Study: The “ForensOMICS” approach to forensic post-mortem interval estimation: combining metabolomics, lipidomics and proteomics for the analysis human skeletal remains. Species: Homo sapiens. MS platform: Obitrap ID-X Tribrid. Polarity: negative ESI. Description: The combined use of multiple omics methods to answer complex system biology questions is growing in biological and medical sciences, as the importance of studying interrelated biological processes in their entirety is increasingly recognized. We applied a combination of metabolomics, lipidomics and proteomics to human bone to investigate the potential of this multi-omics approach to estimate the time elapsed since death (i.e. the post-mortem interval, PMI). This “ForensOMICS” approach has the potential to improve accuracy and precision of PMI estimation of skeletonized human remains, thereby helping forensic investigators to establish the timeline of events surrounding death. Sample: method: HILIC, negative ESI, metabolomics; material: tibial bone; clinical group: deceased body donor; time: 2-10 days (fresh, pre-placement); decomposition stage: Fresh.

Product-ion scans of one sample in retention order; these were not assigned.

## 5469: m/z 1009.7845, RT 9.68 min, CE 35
143.9211 : 29
250.8095 : 38
255.2310 : 39
263.0115 : 30
281.2472 : 100
364.7682 : 32
381.2837 : 33
455.3437 : 34
577.9174 : 42
583.8773 : 38
662.6137 : 36

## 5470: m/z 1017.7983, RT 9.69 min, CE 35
199.1439 : 9
219.1373 : 10
223.1323 : 12
255.2315 : 18
275.3424 : 10
281.2469 : 100
315.1926 : 11
354.2258 : 10
399.3611 : 9
404.8861 : 10
524.3974 : 10
649.4222 : 13
659.2514 : 10
825.6576 : 25
826.7607 : 11
839.6370 : 11
853.6592 : 19
891.8022 : 10

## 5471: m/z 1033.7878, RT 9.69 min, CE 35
107.9596 : 37
122.9235 : 43
172.8997 : 52
176.1747 : 59
179.8707 : 50
180.8751 : 53
189.8656 : 59
246.1555 : 58
278.8625 : 72
281.2470 : 100
394.7461 : 70
566.1924 : 59

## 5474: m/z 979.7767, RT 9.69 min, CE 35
164.9262 : 10
174.9263 : 6
195.1499 : 7
222.9126 : 7
251.0288 : 6
281.2471 : 24
282.2529 : 8
283.2639 : 15
344.1738 : 8
373.9675 : 7
410.0930 : 8
468.9150 : 9
801.5679 : 16
903.6264 : 9
933.6679 : 100

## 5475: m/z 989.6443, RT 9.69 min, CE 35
102.9591 : 4
118.9654 : 9
146.9603 : 49
174.9551 : 100
217.0783 : 7
256.2584 : 6
281.2466 : 10
307.6850 : 6
320.2400 : 7
324.8188 : 7
608.6602 : 7
709.4675 : 7
746.6071 : 8
763.5764 : 7
784.4188 : 9
943.7864 : 15
987.0319 : 7

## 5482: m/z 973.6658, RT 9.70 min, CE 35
119.0739 : 7
131.9212 : 9
158.9775 : 9
171.9474 : 10
238.0766 : 12
281.2470 : 43
283.2628 : 10
505.5448 : 13
680.6613 : 12
777.5504 : 36
795.5609 : 100
835.5020 : 13
909.6381 : 20
909.7263 : 14
927.7303 : 21

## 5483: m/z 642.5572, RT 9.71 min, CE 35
79.9198 : 10
89.9729 : 10
177.0621 : 12
268.2065 : 12
281.9318 : 13
300.0288 : 13
373.1732 : 11
463.2728 : 24
464.2732 : 100
505.3187 : 25
506.3215 : 94
552.3328 : 14
596.3701 : 96

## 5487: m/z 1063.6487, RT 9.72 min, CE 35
107.8886 : 33
112.9849 : 100
169.8904 : 41
174.8534 : 46
179.0112 : 38
200.0341 : 40
208.8568 : 40
237.9187 : 43
243.3039 : 52
246.7993 : 52
248.2565 : 52
282.8028 : 52
299.7445 : 52
549.2041 : 57
669.3149 : 49
740.4279 : 54
758.6317 : 51
828.2628 : 48

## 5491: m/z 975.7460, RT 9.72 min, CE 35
99.1371 : 13
106.0541 : 13
108.0545 : 12
281.2470 : 100
461.7059 : 21
530.4730 : 25
797.5619 : 40
808.2845 : 24
911.7308 : 36

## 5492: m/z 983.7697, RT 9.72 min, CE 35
110.8544 : 38
118.0331 : 37
119.0586 : 44
171.8843 : 68
184.2383 : 41
198.0163 : 54
255.2316 : 88
269.7902 : 63
270.7016 : 54
281.2474 : 100
283.8834 : 53
322.0320 : 56
385.1219 : 57
937.6680 : 69
978.0483 : 67
983.7558 : 71

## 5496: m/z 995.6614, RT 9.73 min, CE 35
106.9175 : 11
106.9218 : 11
112.9850 : 32
189.1860 : 16
281.2469 : 100
283.2633 : 43
290.2327 : 20
294.1007 : 21
381.0061 : 20
426.3109 : 22
472.3651 : 17
552.0179 : 20
799.6641 : 35
951.0222 : 20

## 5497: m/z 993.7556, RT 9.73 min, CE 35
102.0330 : 6
111.0862 : 6
112.9850 : 13
126.9335 : 8
134.8626 : 8
154.0384 : 9
156.8085 : 8
227.0032 : 9
281.2470 : 100
282.2500 : 19
283.2623 : 49
289.1796 : 11
314.7713 : 10
829.6536 : 17
929.7403 : 14
984.8384 : 11

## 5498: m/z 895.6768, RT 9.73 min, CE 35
100.1291 : 14
107.0031 : 10
117.9753 : 12
119.1110 : 12
129.9278 : 15
133.9346 : 13
146.1360 : 14
153.0594 : 16
171.1204 : 17
172.9860 : 16
283.2613 : 20
311.2587 : 18
485.0103 : 20
558.4935 : 20
819.3516 : 25
849.5736 : 100
865.4744 : 21

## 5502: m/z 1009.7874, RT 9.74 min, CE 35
107.9726 : 16
138.8187 : 20
146.1805 : 20
255.2310 : 55
281.2468 : 100
282.1300 : 21
283.2632 : 35
291.9591 : 23
400.4145 : 29
456.6968 : 24
493.2628 : 25
540.2019 : 32
576.6003 : 31
625.6950 : 27

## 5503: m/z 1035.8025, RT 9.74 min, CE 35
107.0324 : 24
109.0127 : 23
109.9918 : 20
110.0560 : 25
112.9847 : 38
168.0191 : 36
234.7909 : 36
262.9379 : 34
281.2463 : 100
327.0725 : 39
709.0770 : 39
800.2510 : 43

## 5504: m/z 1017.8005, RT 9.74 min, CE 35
112.9850 : 11
122.1195 : 8
124.8743 : 10
243.0383 : 10
255.2313 : 20
281.2470 : 100
283.2625 : 18
310.1913 : 10
349.7295 : 10
384.8905 : 10
389.4232 : 12
499.0480 : 11
555.0347 : 13
567.0328 : 13
825.6600 : 17
935.7275 : 12
953.7358 : 20
974.8580 : 12

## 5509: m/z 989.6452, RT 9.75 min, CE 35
110.9741 : 34
131.1121 : 37
174.9552 : 96
233.1367 : 44
234.1995 : 62
281.2482 : 52
318.8092 : 47
831.3923 : 60
898.8655 : 55
930.6642 : 54
934.2559 : 50
943.7849 : 100

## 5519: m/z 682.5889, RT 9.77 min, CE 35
145.0355 : 72
290.1764 : 89
456.1571 : 100
571.3320 : 84
680.2404 : 84

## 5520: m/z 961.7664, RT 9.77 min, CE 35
106.9758 : 48
106.9804 : 47
131.8619 : 52
246.2680 : 77
255.2318 : 85
275.2935 : 74
281.2459 : 100
488.8479 : 71
584.2075 : 83
596.5545 : 74

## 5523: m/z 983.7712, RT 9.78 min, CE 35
103.9353 : 22
106.9698 : 25
113.9857 : 23
181.1400 : 32
213.9963 : 32
234.2451 : 32
250.1401 : 47
255.2317 : 45
278.8709 : 33
283.2628 : 49
311.7520 : 33
467.9428 : 37
626.1420 : 36
628.8320 : 40
983.7584 : 100

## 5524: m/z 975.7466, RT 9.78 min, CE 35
132.1436 : 10
135.1674 : 10
137.9522 : 12
161.1890 : 12
216.2761 : 15
281.2470 : 100
291.1952 : 17
498.6007 : 15
551.1707 : 18
929.7374 : 20

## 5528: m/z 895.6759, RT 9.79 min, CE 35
119.0541 : 16
169.8985 : 16
206.0051 : 19
238.0701 : 17
257.7821 : 19
276.8918 : 24
287.9436 : 22
297.9661 : 21
518.9415 : 22
616.3809 : 20
618.6845 : 20
702.4603 : 34
759.5257 : 42
762.4122 : 20
812.0121 : 23
849.5753 : 100
853.4731 : 23
861.1891 : 23

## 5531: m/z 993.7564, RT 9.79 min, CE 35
127.0213 : 6
134.9758 : 7
139.1664 : 7
144.9914 : 8
178.1192 : 8
196.0357 : 8
253.9398 : 9
281.2470 : 100
283.2626 : 70
401.2982 : 9
416.5034 : 8
734.4108 : 10
829.6536 : 26

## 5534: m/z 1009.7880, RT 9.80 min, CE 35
107.0318 : 14
124.8424 : 14
135.9069 : 11
136.8990 : 12
150.9609 : 13
154.0990 : 19
171.7989 : 13
197.1531 : 27
255.2319 : 54
272.2535 : 16
281.2472 : 100
306.9410 : 13
308.1133 : 14
377.7857 : 18
396.0273 : 16
785.2005 : 19
838.7002 : 18
899.2528 : 17

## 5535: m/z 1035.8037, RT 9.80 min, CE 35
112.9850 : 26
154.0994 : 26
168.8897 : 28
185.1798 : 26
248.0364 : 23
281.2470 : 100

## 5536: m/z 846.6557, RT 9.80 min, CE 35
89.9635 : 6
108.9093 : 7
109.1396 : 7
201.0364 : 11
242.0457 : 12
278.3293 : 12
303.1165 : 11
375.8917 : 14
418.6985 : 14
471.6553 : 12
505.1642 : 14
846.6549 : 100

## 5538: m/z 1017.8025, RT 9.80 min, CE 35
104.1149 : 8
108.0302 : 9
112.9849 : 9
156.2042 : 12
228.7992 : 14
281.2471 : 100
286.1642 : 13
321.7102 : 17
337.2255 : 15
412.8048 : 17
560.5997 : 15

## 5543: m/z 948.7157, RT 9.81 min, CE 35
115.0533 : 25
127.1709 : 29
150.8185 : 30
157.2065 : 34
162.8396 : 35
207.0244 : 37
272.3312 : 47
281.2461 : 48
290.7467 : 40
310.1260 : 41
649.5706 : 35
724.6849 : 39
902.7195 : 100

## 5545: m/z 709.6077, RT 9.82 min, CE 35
132.1287 : 100
137.9127 : 91
163.9842 : 88
335.2728 : 95
388.7914 : 85
458.6699 : 94

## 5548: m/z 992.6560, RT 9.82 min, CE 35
112.9849 : 38
138.8758 : 33
281.2469 : 100
282.2503 : 56
283.2635 : 53
295.9276 : 46
388.1865 : 43
391.3870 : 56
568.2368 : 47
864.2959 : 58
889.5613 : 52

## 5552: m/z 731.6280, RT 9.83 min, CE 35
84.0090 : 15
376.2418 : 6
447.2789 : 7
462.2885 : 32
463.2898 : 62
512.7301 : 7
552.3398 : 17
553.3398 : 56
555.3190 : 6
594.3826 : 9
595.3879 : 37
613.3978 : 6
646.6158 : 10
685.4376 : 100

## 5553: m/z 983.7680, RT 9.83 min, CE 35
238.9031 : 63
255.2313 : 100
436.0168 : 79
465.3610 : 65
702.7536 : 72

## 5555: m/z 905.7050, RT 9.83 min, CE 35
124.8582 : 68
153.9032 : 75
167.1252 : 79
179.0253 : 75
180.1673 : 80
303.8352 : 80
485.8930 : 95
544.5131 : 89
555.7501 : 93
702.1893 : 92
808.7880 : 100

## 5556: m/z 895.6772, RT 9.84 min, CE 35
96.9996 : 8
106.9112 : 10
113.0305 : 9
138.8337 : 11
167.9969 : 12
177.0910 : 14
215.2448 : 14
247.0789 : 13
296.2082 : 16
387.4698 : 14
408.7448 : 15
429.7633 : 16
564.4526 : 14
832.1290 : 18
849.5742 : 100

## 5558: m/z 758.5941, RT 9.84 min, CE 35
92.8631 : 5
92.9941 : 5
94.8650 : 5
110.9750 : 100
114.1085 : 7
181.8979 : 9
197.1613 : 9
219.8308 : 10
227.8699 : 11
314.0706 : 10
326.3488 : 12
385.1018 : 10
580.3591 : 17
622.4067 : 13
712.4560 : 31

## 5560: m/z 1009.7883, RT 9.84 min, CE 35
101.1151 : 14
106.9655 : 17
112.9847 : 19
255.2309 : 56
281.2470 : 100
360.2421 : 28
416.5045 : 30
765.9747 : 26

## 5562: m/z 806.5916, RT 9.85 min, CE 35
100.9329 : 12
115.9199 : 8
158.9745 : 15
610.5099 : 3
627.5182 : 27
628.5208 : 100
742.6084 : 2
760.6170 : 49

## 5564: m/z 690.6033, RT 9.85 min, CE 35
88.0653 : 20
90.8795 : 19
293.8510 : 19
324.0337 : 20
516.8824 : 23
554.3326 : 33
614.5861 : 100
644.3232 : 21
644.3851 : 63
668.2635 : 22
678.8031 : 20

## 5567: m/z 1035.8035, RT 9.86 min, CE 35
135.0905 : 16
154.0990 : 32
165.2013 : 20
197.1531 : 25
278.0594 : 25
281.2463 : 100
312.3597 : 21
363.9123 : 24
445.9311 : 22
942.2756 : 23
1004.7298 : 25

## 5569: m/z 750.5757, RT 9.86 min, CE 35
102.9561 : 100
112.1526 : 23
112.8668 : 24
290.2363 : 36
350.1385 : 37
350.3134 : 36
463.3526 : 40
599.6727 : 35

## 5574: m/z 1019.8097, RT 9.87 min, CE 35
107.0425 : 31
112.9851 : 34
124.8629 : 42
128.8615 : 31
139.8417 : 38
188.8605 : 37
255.2322 : 42
271.1697 : 44
281.2476 : 100
309.2788 : 72
353.0405 : 44
432.9840 : 47
457.9273 : 46
477.9752 : 46
490.0509 : 43
805.1966 : 49

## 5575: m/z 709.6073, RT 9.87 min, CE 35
274.7565 : 85
321.0432 : 86
328.9078 : 87
352.2016 : 100
431.8858 : 94
450.1959 : 92
571.1083 : 94

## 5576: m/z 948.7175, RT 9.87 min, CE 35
98.0764 : 42
107.0506 : 54
108.9752 : 50
111.0741 : 52
124.9227 : 57
141.9007 : 57
204.2176 : 84
288.3367 : 73
445.4050 : 76
557.9648 : 81
928.5386 : 100

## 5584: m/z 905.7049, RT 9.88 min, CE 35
96.9860 : 29
97.9977 : 31
117.0329 : 40
121.8351 : 39
122.1358 : 44
213.8732 : 51
228.0422 : 58
249.0314 : 61
469.1144 : 73
603.2285 : 61
727.5842 : 100

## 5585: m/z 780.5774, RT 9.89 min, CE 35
100.9329 : 70
115.9200 : 47
124.9781 : 5
130.9829 : 6
131.8334 : 5
158.9745 : 100
183.7895 : 6
262.8034 : 7
328.8473 : 6
445.7668 : 7
479.2981 : 7
543.0482 : 7

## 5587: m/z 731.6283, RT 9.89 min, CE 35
82.9517 : 5
84.0090 : 5
133.8791 : 6
156.0272 : 5
266.1564 : 5
311.9062 : 5
350.8452 : 5
376.2430 : 7
462.2877 : 27
463.2900 : 36
552.3364 : 13
553.3405 : 57
595.3871 : 45
646.6165 : 14
685.4379 : 100
715.9547 : 6

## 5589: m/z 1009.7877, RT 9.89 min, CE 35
107.0440 : 18
110.8798 : 18
124.8550 : 20
124.8598 : 21
152.0365 : 26
154.0988 : 53
184.1111 : 26
197.1539 : 28
233.1768 : 25
255.2315 : 94
269.1737 : 42
281.2469 : 100
289.2805 : 26
405.0002 : 26
410.7937 : 32
465.6934 : 28
996.3698 : 29

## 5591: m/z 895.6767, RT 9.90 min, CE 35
103.8728 : 11
106.9200 : 12
128.9742 : 14
152.9090 : 14
152.9176 : 12
205.9258 : 19
213.9825 : 16
227.8250 : 17
354.0969 : 18
452.0019 : 19
458.4901 : 16
653.1871 : 21
713.1475 : 20
759.5229 : 27
849.5758 : 100

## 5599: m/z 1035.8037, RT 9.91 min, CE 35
112.9849 : 18
128.9391 : 16
154.0987 : 29
175.1632 : 22
185.0036 : 20
197.1535 : 31
281.2472 : 100
864.4553 : 27
884.9938 : 27

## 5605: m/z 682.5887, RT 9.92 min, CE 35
90.8691 : 34
115.1289 : 33
123.0308 : 34
151.1463 : 27
155.1219 : 30
449.4809 : 35
524.5240 : 38
657.3082 : 29
682.5874 : 100

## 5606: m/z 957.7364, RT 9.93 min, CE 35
96.9596 : 15
108.0640 : 10
118.9337 : 12
136.0619 : 14
138.1350 : 13
142.1340 : 14
252.9257 : 16
262.8304 : 16
281.2471 : 27
451.2310 : 19
575.5215 : 21
618.3429 : 18
669.8065 : 19
778.5417 : 23
779.5411 : 75
821.5807 : 38
911.6445 : 100

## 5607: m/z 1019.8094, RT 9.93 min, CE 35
112.9850 : 45
115.8810 : 36
129.1391 : 39
158.9750 : 37
281.2470 : 100
284.9960 : 46
290.9643 : 48
385.2646 : 47
387.2413 : 51
389.3971 : 45
431.1947 : 47
551.0654 : 49
714.4993 : 48
855.6628 : 56

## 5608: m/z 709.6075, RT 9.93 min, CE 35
141.8671 : 79
149.0230 : 74
500.7474 : 97
632.7926 : 84
649.2668 : 83
672.3769 : 100

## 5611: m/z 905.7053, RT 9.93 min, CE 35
124.8619 : 41
138.0458 : 42
255.2309 : 93
293.2099 : 100
309.3213 : 59
322.9909 : 73
530.2335 : 59
769.6335 : 78

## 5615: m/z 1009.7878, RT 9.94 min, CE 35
103.8517 : 13
103.9530 : 17
135.9417 : 20
141.0848 : 19
186.9344 : 22
194.7962 : 22
211.0075 : 21
215.2182 : 24
255.2314 : 91
269.1742 : 31
281.2469 : 100
445.8929 : 31
680.2419 : 27
962.4738 : 24

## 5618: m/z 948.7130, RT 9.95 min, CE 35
102.8846 : 49
215.0854 : 100
238.2083 : 75
244.7581 : 81
324.2186 : 88
591.2337 : 100

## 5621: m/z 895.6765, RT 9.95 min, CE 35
97.0325 : 8
107.8556 : 9
128.1241 : 11
141.9128 : 12
149.9520 : 12
198.9432 : 13
363.0542 : 19
694.5883 : 16
736.0763 : 17
759.5273 : 20
849.5731 : 100

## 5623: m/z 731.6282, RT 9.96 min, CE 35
95.9041 : 6
154.0529 : 8
186.1573 : 7
205.0276 : 7
271.0410 : 7
375.2394 : 10
376.2400 : 12
462.2886 : 30
463.2900 : 61
470.2338 : 7
470.2714 : 7
552.3363 : 15
553.3404 : 71
595.0146 : 8
595.3875 : 47
646.6124 : 7
685.4373 : 100

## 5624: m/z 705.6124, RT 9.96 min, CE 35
84.0087 : 93
118.1010 : 79
119.0274 : 87
176.0058 : 98
421.7319 : 90
442.7958 : 100

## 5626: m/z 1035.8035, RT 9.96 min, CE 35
124.8567 : 19
154.0997 : 17
208.7855 : 20
212.2399 : 23
269.1743 : 30
281.2469 : 100
418.8131 : 19
466.3921 : 18
821.7089 : 21
